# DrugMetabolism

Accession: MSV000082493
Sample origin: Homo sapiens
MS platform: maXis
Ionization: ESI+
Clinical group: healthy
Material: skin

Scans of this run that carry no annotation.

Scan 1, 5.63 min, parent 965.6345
127.067 (1); 175.128 (1); 227.197 (2); 228.204 (1); 291.214 (1); 335.190 (1); 383.206 (1); 442.213 (1); 447.355 (1); 449.326 (1); 475.251 (1); 481.365 (1); 503.355 (1); 529.462 (1); 538.372 (1); 551.358 (1); 644.331 (1); 690.369 (1); 812.532 (1); 821.520 (1); 913.006 (1); 925.601 (1); 961.552 (1); 961.602 (1); 961.697 (4); 962.668 (1); 963.620 (6); 965.637 (100)

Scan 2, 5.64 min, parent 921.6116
101.094 (1); 171.136 (2); 227.197 (1); 228.207 (2); 248.145 (1); 399.208 (1); 475.334 (1); 529.431 (2); 749.539 (1); 917.666 (3); 918.664 (1); 918.753 (1); 918.840 (1); 919.590 (3); 919.652 (1); 921.611 (100)

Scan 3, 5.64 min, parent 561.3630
89.057 (2); 109.096 (2); 117.083 (2); 127.155 (2); 135.040 (1); 136.042 (1); 177.109 (2); 179.107 (1); 201.036 (1); 231.106 (2); 253.145 (2); 263.166 (6); 265.194 (1); 289.211 (2); 311.294 (10); 312.307 (4); 321.239 (2); 337.093 (2); 389.057 (1); 411.360 (2); 497.713 (2); 558.399 (5); 558.441 (3); 558.702 (2); 559.260 (2); 559.398 (5); 559.521 (2); 561.363 (100)

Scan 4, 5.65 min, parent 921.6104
171.138 (2); 227.200 (1); 529.427 (1); 917.659 (4); 918.613 (1); 918.653 (2); 919.302 (1); 919.446 (1); 919.539 (1); 919.601 (4); 919.679 (1); 921.612 (100)

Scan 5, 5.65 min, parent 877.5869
125.096 (1); 145.094 (1); 184.073 (1); 186.126 (1); 227.202 (1); 228.211 (1); 376.200 (1); 411.243 (1); 478.400 (1); 487.301 (1); 519.197 (1); 519.261 (1); 529.443 (1); 684.361 (1); 705.410 (1); 793.932 (1); 820.177 (1); 873.552 (1); 873.624 (3); 874.543 (1); 874.616 (2); 874.674 (1); 875.502 (1); 875.574 (5); 877.584 (100)

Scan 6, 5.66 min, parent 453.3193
81.062 (2); 87.039 (2); 93.064 (2); 95.080 (2); 138.130 (2); 159.114 (2); 181.003 (2); 189.167 (3); 197.125 (2); 201.164 (2); 242.175 (3); 269.230 (2); 362.350 (3); 381.226 (2); 391.219 (2); 392.339 (4); 395.360 (3); 418.389 (3); 418.414 (2); 427.359 (3); 429.016 (2); 437.338 (2); 438.358 (3); 450.280 (2); 451.245 (2); 451.307 (2); 451.358 (9); 453.322 (100)

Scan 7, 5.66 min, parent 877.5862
171.139 (1); 227.200 (1); 228.202 (1); 873.636 (2); 874.637 (1); 875.559 (2); 877.584 (100)

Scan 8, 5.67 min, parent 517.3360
124.076 (2); 137.094 (3); 147.127 (2); 173.071 (2); 187.086 (3); 189.115 (3); 207.022 (2); 219.096 (2); 239.129 (3); 245.136 (2); 249.114 (2); 267.154 (2); 303.202 (2); 309.279 (3); 311.291 (9); 312.299 (4); 337.102 (3); 387.223 (2); 407.194 (2); 462.284 (3); 477.323 (3); 497.435 (3); 498.418 (2); 514.386 (3); 514.661 (3); 515.325 (5); 515.389 (9); 517.335 (100)

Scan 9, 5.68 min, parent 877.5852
171.139 (1); 227.200 (2); 228.202 (1); 529.432 (1); 873.635 (2); 874.638 (1); 875.566 (3); 877.586 (100)

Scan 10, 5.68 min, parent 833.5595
171.136 (1); 175.129 (1); 227.198 (1); 228.203 (1); 829.607 (1); 830.557 (1); 831.545 (2); 833.559 (100)

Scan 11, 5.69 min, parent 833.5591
171.136 (1); 227.200 (1); 311.294 (1); 829.610 (1); 830.610 (2); 831.538 (1); 831.616 (1); 833.559 (100)

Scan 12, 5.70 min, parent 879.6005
311.296 (1); 312.297 (1); 875.575 (1); 875.653 (1); 876.591 (1); 876.652 (1); 877.583 (24); 879.601 (100)

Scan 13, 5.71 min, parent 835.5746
311.297 (1); 312.299 (1); 831.626 (1); 832.629 (1); 833.560 (54); 835.574 (100)

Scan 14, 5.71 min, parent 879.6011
89.054 (1); 177.112 (1); 311.298 (1); 312.299 (1); 875.588 (1); 875.642 (1); 876.615 (1); 876.648 (1); 877.508 (1); 877.585 (8); 877.688 (1); 879.600 (100)

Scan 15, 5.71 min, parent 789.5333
171.138 (1); 227.200 (1); 228.208 (1); 311.295 (2); 312.300 (1); 785.593 (1); 786.588 (1); 787.530 (1); 787.591 (1); 789.534 (100)

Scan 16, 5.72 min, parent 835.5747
311.295 (1); 312.296 (1); 831.620 (1); 833.560 (15); 835.575 (100)

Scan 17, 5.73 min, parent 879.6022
99.041 (1); 117.088 (1); 133.082 (1); 144.075 (1); 262.260 (1); 297.240 (1); 311.289 (1); 312.295 (1); 425.328 (1); 485.227 (1); 495.278 (1); 502.245 (1); 589.410 (1); 642.493 (1); 677.534 (1); 796.525 (4); 797.017 (7); 797.527 (3); 798.004 (1); 815.502 (1); 850.325 (1); 859.617 (1); 875.576 (1); 875.959 (1); 876.589 (1); 877.497 (1); 877.585 (7); 879.600 (100)

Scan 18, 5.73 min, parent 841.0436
117.085 (1); 133.086 (4); 134.090 (2); 166.089 (2); 177.109 (4); 201.158 (1); 217.178 (2); 221.139 (4); 265.165 (2); 289.163 (1); 341.337 (2); 366.144 (2); 496.275 (1); 523.354 (2); 552.306 (2); 807.539 (1); 808.033 (2); 835.546 (2); 836.580 (41); 837.480 (4); 837.580 (77); 838.067 (9); 838.458 (2); 838.577 (18); 838.927 (1); 839.062 (5); 839.392 (1); 841.042 (100)

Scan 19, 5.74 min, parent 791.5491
133.084 (1); 311.294 (1); 312.300 (1); 507.280 (1); 787.599 (1); 788.604 (1); 789.534 (34); 791.549 (100)

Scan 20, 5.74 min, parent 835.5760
117.085 (1); 133.083 (1); 166.088 (1); 188.106 (1); 221.134 (1); 311.290 (1); 312.296 (2); 398.281 (1); 747.519 (1); 752.489 (1); 752.968 (1); 807.528 (1); 808.550 (1); 829.544 (1); 831.570 (1); 831.611 (1); 831.656 (1); 832.059 (1); 832.553 (1); 832.605 (1); 833.558 (11); 835.575 (100)

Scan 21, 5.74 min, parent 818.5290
85.097 (1); 89.056 (2); 117.091 (2); 133.084 (4); 135.099 (1); 137.102 (1); 144.076 (2); 165.077 (1); 177.113 (4); 221.139 (1); 265.175 (1); 287.154 (1); 294.206 (2); 311.300 (4); 312.308 (2); 341.330 (2); 358.274 (1); 485.247 (1); 502.329 (1); 505.351 (2); 517.337 (2); 747.507 (1); 785.527 (1); 815.574 (3); 815.975 (1); 816.042 (10); 816.552 (15); 818.529 (100)

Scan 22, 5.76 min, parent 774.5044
87.039 (1); 89.055 (4); 117.088 (1); 133.083 (6); 177.113 (1); 210.119 (1); 221.138 (2); 243.155 (1); 254.141 (1); 265.167 (2); 287.179 (1); 311.295 (2); 312.296 (2); 313.302 (1); 314.235 (1); 336.258 (1); 341.345 (1); 385.366 (2); 409.259 (1); 459.320 (1); 695.596 (2); 741.488 (1); 770.686 (1); 771.500 (1); 771.568 (1); 772.019 (8); 772.528 (5); 774.502 (100)

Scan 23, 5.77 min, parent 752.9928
89.055 (2); 133.085 (3); 144.076 (3); 177.111 (2); 188.104 (1); 210.115 (1); 221.138 (1); 243.160 (1); 265.168 (2); 331.305 (1); 341.343 (1); 720.488 (1); 730.438 (1); 741.492 (1); 748.525 (2); 749.390 (1); 749.462 (2); 749.527 (18); 750.018 (8); 750.520 (11); 751.015 (3); 751.428 (2); 752.990 (100)

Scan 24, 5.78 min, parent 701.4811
89.055 (1); 144.078 (1); 177.112 (1); 311.295 (6); 312.299 (2); 681.509 (1); 697.524 (1); 697.969 (1); 698.542 (2); 699.476 (5); 699.545 (2); 699.976 (3); 701.481 (100)

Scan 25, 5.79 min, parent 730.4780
89.057 (1); 117.087 (1); 133.083 (4); 166.089 (1); 177.110 (3); 188.102 (2); 265.170 (1); 309.194 (1); 337.102 (1); 697.470 (1); 697.968 (1); 719.482 (1); 719.992 (1); 727.415 (1); 727.996 (8); 728.502 (7); 730.475 (100)

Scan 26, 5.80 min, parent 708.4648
89.056 (3); 117.089 (1); 133.082 (3); 144.076 (1); 155.100 (1); 155.179 (1); 166.091 (1); 177.110 (2); 188.101 (1); 199.125 (1); 210.116 (1); 221.139 (1); 232.130 (1); 254.143 (1); 265.167 (1); 276.156 (1); 337.107 (1); 341.337 (1); 365.134 (2); 366.140 (1); 697.472 (1); 697.966 (1); 704.497 (3); 705.498 (3); 705.984 (6); 706.490 (6); 708.463 (100)

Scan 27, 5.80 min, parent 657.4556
177.110 (1); 311.295 (3); 312.300 (1); 654.513 (1); 655.535 (1); 657.454 (100)

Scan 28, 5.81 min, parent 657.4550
89.056 (1); 133.081 (1); 177.112 (1); 311.295 (2); 438.286 (1); 654.509 (1); 655.513 (1); 657.454 (100)

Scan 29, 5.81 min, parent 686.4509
87.040 (1); 89.056 (2); 115.072 (1); 117.088 (1); 133.083 (3); 144.074 (1); 146.094 (1); 155.099 (1); 166.088 (1); 177.114 (3); 186.121 (1); 188.103 (1); 199.126 (1); 210.117 (1); 221.137 (1); 232.125 (1); 243.171 (1); 377.210 (1); 653.946 (1); 675.455 (2); 675.974 (1); 683.971 (7); 684.476 (6); 686.450 (100)

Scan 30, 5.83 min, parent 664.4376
87.040 (1); 89.056 (2); 133.084 (3); 144.073 (1); 166.089 (1); 177.109 (1); 199.127 (1); 221.136 (2); 276.158 (1); 298.167 (1); 527.312 (1); 631.437 (1); 653.445 (1); 653.946 (1); 660.471 (1); 661.474 (2); 661.957 (5); 662.462 (7); 664.437 (100)

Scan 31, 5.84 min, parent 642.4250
89.056 (2); 101.056 (1); 117.089 (1); 124.079 (1); 133.083 (4); 166.089 (1); 175.132 (1); 177.112 (3); 188.102 (1); 199.122 (1); 221.138 (1); 233.173 (1); 243.153 (1); 516.310 (1); 631.430 (2); 631.930 (1); 639.944 (4); 640.449 (4); 642.424 (100)

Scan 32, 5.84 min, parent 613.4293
210.115 (1); 610.412 (1); 611.440 (1); 613.428 (100)

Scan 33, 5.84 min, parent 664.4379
87.039 (1); 89.057 (3); 117.087 (1); 133.086 (2); 144.074 (1); 155.097 (1); 155.189 (1); 175.131 (1); 177.115 (1); 186.124 (1); 219.115 (1); 243.142 (1); 254.146 (1); 421.241 (1); 463.244 (1); 551.327 (1); 595.342 (1); 631.940 (1); 643.588 (1); 653.941 (2); 657.359 (1); 660.468 (1); 661.381 (1); 661.420 (1); 661.484 (1); 661.957 (8); 662.460 (5); 664.437 (100)

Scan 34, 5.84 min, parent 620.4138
89.056 (3); 133.084 (4); 166.088 (1); 177.114 (3); 199.124 (1); 221.139 (2); 229.917 (1); 243.154 (1); 267.941 (1); 289.945 (1); 290.926 (1); 331.954 (1); 351.961 (2); 393.974 (2); 413.975 (2); 415.970 (2); 455.986 (3); 475.993 (4); 477.990 (6); 540.007 (16); 541.008 (2); 558.017 (6); 609.419 (1); 609.920 (1); 617.451 (1); 617.931 (4); 618.435 (3); 620.412 (100)

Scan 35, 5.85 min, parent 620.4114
89.057 (2); 133.083 (4); 177.111 (3); 221.136 (1); 227.927 (1); 245.936 (1); 269.936 (1); 287.949 (1); 288.928 (1); 289.945 (2); 292.923 (1); 309.950 (1); 331.952 (3); 333.950 (1); 349.961 (1); 351.960 (2); 393.969 (4); 413.975 (3); 415.972 (2); 455.987 (3); 475.993 (4); 477.990 (5); 540.005 (17); 541.007 (2); 558.013 (6); 617.929 (4); 618.443 (2); 620.411 (100)

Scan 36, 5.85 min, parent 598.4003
80.050 (1); 85.096 (1); 89.055 (2); 117.087 (1); 124.077 (1); 133.083 (5); 134.088 (1); 144.078 (1); 177.110 (4); 199.122 (2); 221.137 (2); 243.149 (1); 265.161 (1); 336.253 (1); 421.239 (1); 472.293 (1); 515.388 (1); 587.412 (1); 588.410 (1); 595.918 (2); 596.418 (2); 596.473 (1); 598.398 (100)

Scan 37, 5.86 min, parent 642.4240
89.056 (1); 101.056 (1); 115.072 (1); 117.093 (1); 133.085 (2); 135.101 (1); 144.075 (2); 155.099 (1); 166.088 (2); 166.125 (1); 175.136 (1); 176.132 (1); 177.112 (1); 210.114 (1); 221.147 (1); 232.132 (1); 243.150 (1); 327.203 (1); 336.258 (1); 505.287 (1); 516.318 (1); 597.430 (1); 609.424 (2); 609.924 (1); 631.439 (1); 639.946 (4); 640.448 (4); 642.425 (100)

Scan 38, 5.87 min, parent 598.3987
85.096 (1); 89.055 (2); 133.083 (2); 155.096 (1); 166.090 (1); 177.111 (1); 178.113 (1); 199.126 (1); 200.131 (1); 210.114 (1); 221.137 (2); 232.129 (1); 276.154 (1); 385.362 (1); 427.304 (1); 515.391 (2); 565.391 (1); 587.406 (1); 587.914 (1); 595.435 (1); 595.919 (1); 596.422 (2); 596.881 (1); 598.397 (100)

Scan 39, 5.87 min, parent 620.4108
89.054 (2); 245.934 (3); 247.932 (3); 267.939 (4); 274.933 (2); 287.946 (2); 289.942 (4); 290.928 (2); 309.951 (4); 311.948 (3); 329.959 (4); 331.953 (7); 351.959 (4); 353.956 (2); 371.962 (2); 393.971 (9); 413.976 (7); 415.971 (6); 455.986 (7); 457.979 (2); 475.993 (11); 477.988 (12); 540.006 (35); 541.006 (6); 558.017 (11); 609.415 (3); 618.437 (3); 620.412 (100)

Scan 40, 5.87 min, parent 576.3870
89.055 (4); 97.098 (1); 133.083 (3); 134.088 (1); 144.074 (1); 177.110 (2); 178.113 (1); 188.103 (1); 199.120 (1); 221.138 (2); 223.154 (1); 232.133 (1); 239.146 (1); 265.169 (1); 276.155 (1); 341.340 (1); 565.894 (1); 573.306 (1); 573.404 (1); 573.909 (3); 574.370 (2); 574.412 (2); 574.862 (1); 576.384 (100)

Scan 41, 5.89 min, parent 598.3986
89.055 (3); 91.072 (1); 97.099 (2); 117.091 (1); 133.085 (3); 171.095 (1); 177.112 (2); 186.133 (1); 188.099 (1); 221.144 (2); 251.154 (1); 257.124 (1); 288.174 (1); 297.010 (1); 433.305 (1); 439.239 (1); 515.385 (4); 516.392 (2); 566.389 (1); 576.452 (1); 587.409 (2); 587.916 (1); 595.405 (2); 595.914 (1); 596.414 (2); 596.488 (2); 596.527 (1); 598.397 (100)

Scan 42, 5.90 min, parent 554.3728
83.043 (1); 89.059 (2); 102.064 (1); 111.067 (1); 125.130 (1); 133.083 (6); 155.099 (2); 166.087 (2); 173.115 (1); 177.111 (5); 199.124 (2); 221.136 (1); 277.220 (1); 295.231 (1); 314.242 (1); 417.245 (2); 471.363 (4); 543.396 (2); 544.724 (1); 550.627 (2); 551.376 (1); 551.405 (1); 551.632 (15); 551.891 (1); 552.362 (2); 552.396 (3); 552.639 (4); 554.371 (100)

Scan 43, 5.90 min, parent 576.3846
83.082 (1); 89.055 (3); 102.062 (1); 112.121 (1); 133.085 (4); 155.098 (2); 166.091 (3); 177.111 (2); 187.124 (1); 221.143 (2); 277.214 (2); 305.175 (1); 317.172 (1); 323.228 (2); 325.262 (1); 419.224 (1); 422.329 (1); 463.291 (1); 500.272 (1); 543.882 (1); 565.385 (1); 565.904 (2); 573.430 (3); 573.902 (3); 574.302 (1); 574.381 (2); 574.420 (4); 576.385 (100)

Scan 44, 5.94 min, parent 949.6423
97.063 (1); 111.115 (1); 125.129 (1); 133.082 (2); 151.076 (1); 171.137 (1); 177.111 (2); 199.167 (3); 201.174 (1); 209.116 (1); 221.141 (1); 227.199 (1); 228.200 (1); 321.164 (1); 327.196 (1); 428.331 (1); 641.939 (1); 887.707 (1); 931.685 (1); 933.690 (1); 945.140 (1); 945.675 (3); 946.639 (1); 946.696 (2); 947.212 (1); 947.622 (1); 947.682 (2); 949.644 (100)

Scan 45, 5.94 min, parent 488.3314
80.051 (3); 85.098 (2); 89.057 (15); 99.118 (3); 102.063 (3); 115.965 (2); 133.084 (11); 137.129 (2); 151.096 (3); 155.099 (4); 175.096 (2); 175.148 (4); 177.114 (6); 195.069 (3); 195.125 (15); 196.129 (4); 205.197 (2); 227.120 (2); 239.150 (2); 333.266 (3); 351.201 (3); 385.122 (2); 405.358 (45); 406.365 (5); 409.052 (2); 486.368 (3); 486.394 (6); 488.333 (100)

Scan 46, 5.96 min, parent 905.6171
199.168 (2); 200.169 (1); 227.198 (1); 228.205 (1); 397.391 (1); 887.652 (1); 888.625 (1); 901.651 (2); 902.565 (1); 902.667 (1); 903.643 (1); 905.616 (100)

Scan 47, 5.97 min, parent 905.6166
117.088 (1); 171.136 (1); 199.167 (1); 227.203 (1); 228.208 (1); 341.347 (1); 901.650 (2); 902.672 (1); 903.590 (1); 903.657 (1); 905.616 (100)

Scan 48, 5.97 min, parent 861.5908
175.132 (1); 177.114 (1); 200.170 (1); 227.200 (2); 857.581 (1); 857.642 (2); 858.640 (1); 859.589 (1); 861.591 (100)

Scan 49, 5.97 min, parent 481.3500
89.053 (3); 97.096 (1); 109.100 (2); 133.086 (1); 154.123 (1); 172.119 (1); 177.116 (1); 181.033 (1); 195.117 (3); 206.992 (2); 232.213 (1); 257.226 (1); 303.230 (1); 306.218 (1); 307.108 (2); 311.281 (1); 322.345 (1); 383.334 (3); 384.334 (2); 387.990 (1); 404.987 (1); 405.359 (6); 410.115 (1); 452.332 (2); 472.751 (1); 479.342 (3); 479.377 (2); 481.351 (100)

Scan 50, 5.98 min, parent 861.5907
199.170 (1); 200.174 (1); 227.201 (1); 857.580 (1); 857.631 (2); 858.609 (1); 858.647 (1); 859.622 (1); 861.590 (100)

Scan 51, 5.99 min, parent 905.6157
171.133 (1); 175.145 (1); 195.142 (1); 199.143 (1); 228.197 (1); 255.231 (2); 256.226 (1); 273.191 (1); 312.053 (1); 348.994 (1); 405.119 (1); 445.226 (1); 479.365 (1); 509.303 (1); 661.467 (1); 722.629 (1); 821.578 (1); 822.491 (1); 823.541 (1); 850.484 (1); 901.344 (1); 901.634 (2); 902.540 (1); 902.663 (3); 903.615 (2); 903.679 (2); 904.072 (1); 905.613 (100)
